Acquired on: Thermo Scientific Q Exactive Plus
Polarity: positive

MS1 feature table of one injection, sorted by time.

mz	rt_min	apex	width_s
164.0705	6.90	5.3e5	7
546.2584	6.94	8.2e5	4
624.3794	6.94	6.1e5	9
265.1546	6.96	7.9e5	4
386.2381	6.96	5.4e5	4
478.2753	6.98	1.5e6	4
318.1811	6.98	4.9e5	4
592.3894	7.00	2.6e6	4
569.3135	7.00	8.7e5	4
227.0913	7.02	7.9e5	4
366.2020	7.02	4.9e5	4
542.2875	7.02	4.6e5	3
490.3214	7.03	1.2e6	4
111.0803	7.03	1.1e6	6
606.3685	7.03	4.7e5	10
171.1015	7.03	4.4e5	6
118.0861	7.06	2.2e6	39
480.2333	7.06	9.1e5	16
149.0597	7.06	5.6e5	5
599.1960	7.06	5.5e5	3
199.1076	7.09	5.8e5	4
313.1544	7.11	6.2e5	3
561.3110	7.13	6.9e5	7
592.3168	7.14	6.0e5	11
644.3189	7.14	5.3e5	9
344.2065	7.15	4.8e5	3
235.1076	7.16	1.7e6	4
402.2230	7.18	6.5e5	3
443.2480	7.18	5.8e5	4
416.2848	7.18	5.2e5	7
217.1219	7.20	1.9e6	3
312.2165	7.20	1.0e6	3
433.2360	7.20	1.0e6	3
88.0757	7.21	2.2e6	12
193.0493	7.21	6.5e5	4
255.0860	7.22	5.0e5	4
591.3575	7.23	4.1e6	3
304.6959	7.23	4.0e6	3
313.2091	7.23	2.8e6	3
636.4152	7.23	1.9e6	3
317.2067	7.23	1.2e6	4
613.3393	7.23	4.7e5	3
622.3635	7.24	4.3e6	10
470.2602	7.24	4.9e5	3
195.0650	7.27	1.7e6	4
177.0545	7.27	1.0e6	4
291.0973	7.27	2.9e6	3
534.3475	7.27	9.2e5	4
210.1123	7.27	6.2e5	66
430.2642	7.27	4.8e5	4
225.0757	7.29	6.1e5	4
276.1440	7.30	1.2e6	4
337.1754	7.30	7.3e5	4
307.1650	7.31	7.1e5	4
320.1989	7.31	5.3e5	7
365.2329	7.34	8.1e5	9
165.1022	7.35	6.2e5	5
605.3371	7.35	5.3e5	10
636.3432	7.37	5.7e5	10
318.1817	7.38	7.7e5	4
814.4569	7.39	1.9e6	3
295.1021	7.39	1.6e6	3
358.2330	7.39	5.7e5	4
188.1280	7.39	4.5e5	5
356.2274	7.42	4.7e5	11
635.3836	7.43	2.7e6	3
680.4412	7.43	1.5e6	3
349.2378	7.43	4.8e5	4
316.1801	7.45	7.7e5	4
460.3108	7.45	4.6e5	7
504.3004	7.46	3.8e6	4
666.3894	7.46	3.5e6	10
487.2741	7.46	5.1e5	4
251.1851	7.49	2.1e6	10
131.0854	7.49	6.0e5	5
578.3738	7.49	6.0e5	5
245.1858	7.51	3.4e6	4
118.0861	7.53	1.9e6	136
387.2457	7.54	9.4e5	9
369.7272	7.54	4.4e5	9
307.1649	7.55	9.5e5	5
325.1854	7.55	9.4e5	7
342.2119	7.57	2.7e6	6
333.6986	7.57	1.6e6	6
474.2899	7.57	4.6e5	4
680.3689	7.57	5.1e5	10
417.2158	7.61	3.0e6	3
679.4097	7.61	1.3e6	4
371.2507	7.63	2.0e6	4
724.4673	7.63	9.9e5	4
534.2896	7.63	9.3e5	3
594.3989	7.63	6.4e5	4
359.7129	7.63	4.9e5	4
528.2542	7.64	1.5e6	7
338.1931	7.64	1.0e6	3
188.1279	7.64	8.3e5	4
346.7065	7.64	7.8e5	3
710.4157	7.65	2.4e6	9
659.3550	7.65	1.3e6	3
299.1124	7.67	1.9e6	4
237.0756	7.67	8.8e5	4
321.0943	7.67	7.0e5	4
615.8392	7.68	7.5e5	3
316.1389	7.68	5.9e5	4
193.0494	7.68	5.3e5	4
409.2589	7.70	9.1e5	10
622.4002	7.70	4.7e5	5
548.3267	7.71	3.2e6	5
492.2908	7.71	1.5e6	4
347.1986	7.71	1.4e6	7
531.3003	7.71	4.5e5	4
337.1755	7.74	1.5e6	5
182.0810	7.74	5.0e5	5
378.2400	7.74	5.0e5	9
355.7117	7.75	2.7e6	9
347.7003	7.75	5.3e5	7
371.2155	7.78	5.8e5	10
393.2637	7.80	2.7e6	4
723.4361	7.80	8.8e5	3
768.4939	7.80	7.6e5	3
381.7260	7.80	5.6e5	4
424.1894	7.83	2.0e6	4
303.1700	7.83	1.3e6	5
754.4419	7.83	1.2e6	10
279.1701	7.83	1.1e6	4
360.2064	7.83	1.1e6	4
368.7195	7.83	8.0e5	4
431.2719	7.85	9.3e5	10
380.1999	7.85	6.6e5	3
192.1593	7.87	4.5e5	4
88.0757	7.89	2.2e6	43
369.2116	7.89	1.5e6	7
494.2059	7.90	7.4e5	3
377.7248	7.92	2.9e6	9
400.2535	7.92	9.5e5	9
146.0599	7.93	8.9e5	5
592.3528	7.94	3.3e6	4
424.1893	7.94	2.2e6	3
575.3263	7.94	4.7e5	4
393.2286	7.96	1.0e6	9
312.1437	7.96	6.1e5	6
415.2766	7.97	2.8e6	4
380.1996	7.97	7.3e5	4
163.1327	7.97	6.4e5	10
812.5193	7.97	6.2e5	4
403.7389	7.97	5.2e5	4
97.0283	7.98	7.4e5	4
295.1021	8.00	4.3e6	4
490.3516	8.00	3.7e6	4
382.2195	8.00	1.2e6	4
798.4677	8.00	1.1e6	8
1108.5517	8.00	1.0e6	4
565.7702	8.00	9.2e5	4
453.2847	8.00	8.9e5	10
390.7325	8.00	8.9e5	3
457.1543	8.00	8.2e5	4
577.3079	8.00	8.1e5	4
325.1125	8.00	6.4e5	4
115.0388	8.00	5.3e5	4
360.1648	8.06	3.9e6	4
343.1383	8.06	2.8e6	4
388.1960	8.06	2.6e6	4
365.1202	8.06	1.7e6	4
237.0755	8.06	1.3e6	4
267.1336	8.06	9.1e5	4
364.2430	8.06	5.6e5	4
394.2154	8.08	5.8e5	4
399.7378	8.09	3.5e6	9
391.2244	8.09	1.9e6	6
422.2664	8.09	9.0e5	9
409.2538	8.09	7.8e5	10
437.2900	8.12	2.6e6	4
415.2413	8.12	1.1e6	10
425.7520	8.12	5.4e5	4
428.7770	8.12	4.5e5	4
828.5148	8.13	3.4e6	4
327.1799	8.13	1.3e6	4
408.2130	8.13	6.3e5	4
291.1588	8.13	5.0e5	4
542.2698	8.14	6.0e5	3
218.1298	8.14	5.5e5	4
636.3791	8.16	2.8e6	4
404.2323	8.16	1.1e6	4
431.2670	8.16	9.0e5	9
475.2979	8.16	9.0e5	9
842.4940	8.16	6.6e5	8
412.7456	8.16	5.8e5	4
478.2752	8.19	6.4e5	4
195.1490	8.19	4.7e5	4
119.0490	8.21	5.1e5	4
222.1123	8.23	7.4e5	5
421.7508	8.24	3.2e6	9
413.2375	8.24	1.8e6	6
444.2797	8.24	6.4e5	9
386.2561	8.24	6.1e5	4
305.1492	8.24	5.2e5	6
279.1701	8.25	7.3e5	6
337.1753	8.27	2.4e6	4
459.3028	8.27	2.1e6	4
551.2697	8.27	1.1e6	3
